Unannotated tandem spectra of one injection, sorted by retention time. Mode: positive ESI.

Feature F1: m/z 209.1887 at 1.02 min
69.0326 4
79.0538 4
81.0700 5
85.0279 18
91.0533 6
93.0694 8
95.0850 6
97.0642 12
105.0326 4
107.0847 4
109.0643 5
110.0718 4
111.0433 6
111.0800 16
124.0513 100
125.0587 26
137.0588 23
138.0650 7
149.0591 12
209.1896 76

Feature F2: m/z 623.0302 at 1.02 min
125.9908 10
210.0794 9
269.9371 9
274.9321 8
289.9425 13
290.9264 10
291.9362 9
331.9523 18
333.9498 11
351.9595 17
353.9547 10
393.9712 35
413.9771 27
415.9719 22
455.9877 27
457.9857 11
475.9955 34
477.9912 38
540.0062 87
541.0096 13
558.0170 31
623.0331 100

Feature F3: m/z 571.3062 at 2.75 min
70.0644 15
72.0798 3
86.0960 4
133.0602 5
197.1282 5
213.0858 8
215.1385 37
216.1413 4
230.1127 100
231.1161 10
243.1340 6
329.1813 5
571.3088 21

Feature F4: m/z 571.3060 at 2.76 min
70.0644 16
72.0803 3
86.0958 5
133.0603 5
197.1278 5
213.0863 8
215.1384 33
216.1419 4
230.1125 100
231.1154 10
243.1337 6
329.1809 4
571.3076 18

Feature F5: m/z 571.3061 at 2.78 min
70.0645 21
72.0801 5
86.0961 4
133.0600 6
197.1279 6
213.0866 10
215.1383 43
216.1416 4
230.1126 100
231.1160 11
243.1331 7
329.1817 4
571.3073 19

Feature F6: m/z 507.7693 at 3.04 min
70.0645 39
110.0705 16
155.0921 8
217.1174 67
218.1204 7
235.1178 7
237.1157 8
266.1240 20
314.1701 100
315.1735 17
345.1663 11
346.1508 11
363.1767 20
399.7158 11
446.2144 5
473.2249 8
474.2102 13
491.2365 6
498.7663 20
499.2657 17
499.7645 6
507.7711 78

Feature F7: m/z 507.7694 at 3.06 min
70.0646 42
110.0707 18
155.0920 10
191.0808 6
217.1176 73
218.1209 7
235.1185 7
237.1159 9
266.1240 23
314.1705 100
315.1739 15
345.1667 13
346.1511 13
363.1772 22
399.7161 11
473.2252 9
474.2103 17
491.2361 8
498.7666 24
499.2651 18
499.7652 7
507.7716 81

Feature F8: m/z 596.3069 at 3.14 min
70.0647 12
131.0814 3
169.1330 4
215.1385 100
216.1414 12
247.1759 4
334.2093 5
455.2125 40
456.2166 9
465.2311 5

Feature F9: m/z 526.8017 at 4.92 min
70.0647 42
120.0806 28
127.0864 17
155.0810 40
169.1336 3
183.1488 8
211.1437 4
215.1386 4
217.1330 23
229.1544 100
245.1286 12
252.1339 4
270.1453 4
284.1393 4
286.1763 41
302.1532 6
337.2235 5
383.2289 20
393.2136 4
424.7483 3

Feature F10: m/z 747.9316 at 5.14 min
70.0648 7
120.0806 4
127.0864 6
155.0812 17
183.1487 6
211.1445 7
215.1386 4
229.1544 99
230.1577 13
244.1658 3
245.1281 4
263.1389 4
284.1376 3
302.1498 9
308.1962 6
376.2229 7
399.2020 4
530.2968 100
531.3011 31
532.3032 6

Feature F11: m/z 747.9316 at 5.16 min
70.0648 6
120.0807 4
127.0866 6
155.0815 18
183.1494 5
211.1439 8
215.1391 4
229.1544 100
230.1576 14
244.1655 4
263.1386 4
274.1541 3
302.1497 8
308.1971 7
376.2224 7
399.2029 3
409.2439 3
489.2361 3
530.2970 98
531.3002 31
532.3018 5

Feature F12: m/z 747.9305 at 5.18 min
70.0647 7
120.0806 5
127.0862 5
155.0812 18
183.1487 6
211.1440 7
215.1388 4
229.1543 100
230.1572 14
244.1654 4
261.1229 3
263.1389 5
302.1494 9
308.1961 6
376.2232 7
399.2018 3
489.2344 4
530.2971 92
531.3000 29
532.3040 6

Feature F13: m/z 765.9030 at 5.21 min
70.0649 5
120.0804 5
127.0866 5
155.0813 18
183.1491 4
211.1439 5
229.1543 100
230.1129 6
230.1582 12
244.1296 20
245.1309 5
302.1496 10
337.2236 7
365.2174 8
376.2240 6
399.2009 3
440.2522 5
458.2635 3
530.2971 81
531.2999 29
532.3047 6
594.3256 8

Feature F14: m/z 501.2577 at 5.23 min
70.0649 34
86.0965 5
116.0708 3
120.0806 6
133.0603 5
136.0753 8
155.0813 11
183.1486 9
213.0867 10
215.1386 3
217.1331 5
230.1131 100
231.1164 11
233.1267 5
240.1695 3
245.1281 5
252.1328 3
261.1234 5
337.2226 4
501.2595 6

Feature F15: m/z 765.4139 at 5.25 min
127.0868 3
155.0814 8
159.0918 3
229.1545 47
230.1134 4
230.1589 6
244.1293 11
275.1865 14
302.1500 4
337.2239 4
362.2190 12
365.2188 5
376.2240 3
440.2491 2
491.2334 4
493.2422 7
530.2975 50
531.3013 16
532.3040 3
594.3248 5
747.4042 3
765.4144 100

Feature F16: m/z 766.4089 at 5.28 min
70.0651 4
127.0866 5
155.0810 17
229.1546 100
230.1129 7
230.1583 14
244.1295 16
245.1296 5
275.1868 13
302.1501 10
337.2235 7
362.2192 12
365.2188 9
376.2235 8
399.2030 4
440.2518 4
493.2415 5
530.2979 98
531.3008 30
532.3049 5
594.3265 10
766.4173 37

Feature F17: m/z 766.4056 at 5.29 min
70.0650 4
120.0805 4
127.0862 4
155.0809 16
229.1540 100
230.1133 7
230.1576 13
244.1290 6
245.1284 4
275.1864 6
302.1500 10
337.2232 8
362.2184 5
365.2178 10
376.2222 7
399.2038 4
530.2968 100
531.2995 32
532.3030 6
594.3250 9
595.3280 3
766.4150 18

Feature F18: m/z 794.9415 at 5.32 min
120.0805 3
127.0863 3
155.0811 14
229.1540 100
230.1570 13
274.1547 3
302.1494 10
376.2226 7
399.2018 3
530.2961 74
531.2989 22
532.3023 4

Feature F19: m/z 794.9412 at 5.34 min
127.0866 3
155.0811 12
229.1541 100
230.1574 13
302.1496 11
376.2228 7
399.2018 3
530.2965 71
531.2991 22
532.3023 4

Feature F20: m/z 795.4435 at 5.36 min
127.0866 4
155.0810 12
229.1543 100
230.1573 14
302.1494 10
376.2234 7
399.2030 3
530.2965 71
531.3000 22
532.3018 4

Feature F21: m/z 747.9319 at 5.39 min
70.0647 11
127.0862 6
155.0811 17
166.0857 8
183.1489 6
197.1291 6
211.1445 5
229.1544 100
230.1585 11
233.1286 9
244.1657 16
261.1235 15
263.1388 26
302.1498 7
326.1716 15
360.1917 10
376.2216 6
489.2347 18
490.2395 6
530.2968 74
531.3010 25
532.3036 5

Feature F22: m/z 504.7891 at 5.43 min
70.0651 20
72.0808 4
101.0710 4
133.0604 4
197.1282 4
198.1243 3
213.0870 9
226.1188 15
230.1134 100
231.1161 12
325.1862 4
339.2032 6
468.2452 5
504.7894 5

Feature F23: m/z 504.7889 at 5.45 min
70.0650 21
72.0807 4
86.0963 3
101.0711 4
133.0608 4
197.1290 4
198.1243 3
213.0874 9
226.1189 16
230.1135 100
231.1167 11
325.1875 4
329.1823 3
339.2035 6
468.2462 5
504.7901 5

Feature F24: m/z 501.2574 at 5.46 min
70.0650 28
133.0610 5
155.0819 7
183.1494 4
213.0871 9
226.1186 10
230.1139 100
231.1172 6
233.1284 3
339.2024 3
468.2466 3

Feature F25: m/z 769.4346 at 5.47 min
70.0649 4
120.0807 4
127.0868 5
155.0815 17
226.1186 4
229.1546 100
230.1141 5
230.1582 15
302.1505 10
339.2030 3
376.2230 7
399.2034 3
468.2456 5
530.2980 86
531.3015 35
532.3044 7
567.3155 5
680.3995 6

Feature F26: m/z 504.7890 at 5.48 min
70.0650 21
72.0807 4
101.0707 4
133.0605 4
197.1283 4
198.1241 4
213.0867 8
226.1183 16
230.1133 100
231.1164 11
325.1872 4
329.1822 3
339.2025 6
468.2460 5
504.7901 5

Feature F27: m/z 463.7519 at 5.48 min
70.0649 31
84.0443 7
86.0964 5
98.0599 3
101.0710 4
120.0806 10
126.0548 4
169.1334 8
195.1129 3
197.1284 9
217.1331 12
227.1023 4
245.1133 100
246.1165 12
342.1810 9
455.2657 4
463.7523 4

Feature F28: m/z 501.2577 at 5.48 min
70.0650 30
133.0607 5
155.0818 7
183.1493 5
213.0867 11
226.1186 8
230.1132 100
231.1164 7
233.1284 3
339.2018 3
501.2595 3

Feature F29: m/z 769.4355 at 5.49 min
70.0650 5
120.0804 4
127.0863 4
155.0813 17
226.1184 4
229.1544 100
230.1136 6
230.1581 15
302.1494 10
339.2027 3
376.2230 6
468.2458 4
530.2971 81
531.3005 33
532.3026 8
567.3149 5
680.3984 6

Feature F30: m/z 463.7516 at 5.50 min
70.0650 30
84.0444 6
86.0964 4
101.0708 4
120.0806 10
126.0548 4
169.1333 7
195.1131 3
197.1285 9
217.1336 11
227.1026 4
245.1131 100
246.1167 12
342.1820 8
455.2640 5
463.7527 3

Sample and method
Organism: Burkholderia
Acquired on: impact
Sample: time: 24 h; strain: Burkholderia thailandensis E264; medium: LB; extract: solid-phase extraction
Study: Burkholderia trimethoprim LB
Keywords: Burkholderia, Trimethoprim
Accession: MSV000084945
